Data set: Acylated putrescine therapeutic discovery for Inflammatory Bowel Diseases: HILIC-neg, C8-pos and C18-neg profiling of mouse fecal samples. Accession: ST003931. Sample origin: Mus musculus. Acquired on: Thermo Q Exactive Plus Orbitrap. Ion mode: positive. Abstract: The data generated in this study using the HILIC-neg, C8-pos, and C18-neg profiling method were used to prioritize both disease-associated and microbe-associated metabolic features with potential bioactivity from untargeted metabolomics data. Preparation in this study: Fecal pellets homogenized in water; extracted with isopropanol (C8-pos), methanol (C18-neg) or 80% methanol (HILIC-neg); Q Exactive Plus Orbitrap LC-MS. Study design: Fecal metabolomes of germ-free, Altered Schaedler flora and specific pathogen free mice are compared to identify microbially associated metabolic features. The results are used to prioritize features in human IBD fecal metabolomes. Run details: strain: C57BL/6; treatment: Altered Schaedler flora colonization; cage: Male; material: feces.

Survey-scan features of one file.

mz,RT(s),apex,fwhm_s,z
729.623,514,2.9e5,3,1
594.510,514,2.7e5,3,-
647.734,514,4.2e5,6,-
568.222,514,2.3e5,5,-
588.696,514,1.2e6,9,-
636.226,514,9.2e5,7,-
599.953,514,7.1e5,7,-
766.559,514,2.3e5,3,1
647.544,515,7.1e5,4,1
856.966,515,4.6e5,7,-
615.499,515,4.3e5,4,1
582.510,515,3.9e5,4,1
694.512,515,2.7e5,10,2
779.585,515,6.7e5,8,-
584.562,515,4.7e5,3,1
779.920,515,3.0e5,8,-
705.522,515,2.8e5,7,2
706.271,515,2.6e5,2,-
601.496,515,2.5e5,4,-
778.582,515,1.3e6,9,3
746.570,515,5.7e5,4,1
841.956,515,4.6e5,7,3
606.544,515,3.9e5,4,1
816.590,515,3.9e5,3,1
589.198,515,3.8e5,9,-
704.523,515,2.9e5,6,-
709.524,515,2.7e5,11,1
588.446,516,9.1e5,8,2
635.975,516,5.7e5,8,2
777.549,516,3.0e5,4,1
684.258,516,2.3e5,9,-
538.539,516,2.5e5,4,-
842.959,516,2.7e5,6,-
568.566,516,2.2e5,3,1
683.756,517,4.6e5,8,-
779.251,517,1.2e6,9,-
537.536,517,6.7e5,5,-
941.618,517,3.5e5,4,-
589.448,517,2.2e5,6,-
842.625,517,4.3e5,8,-
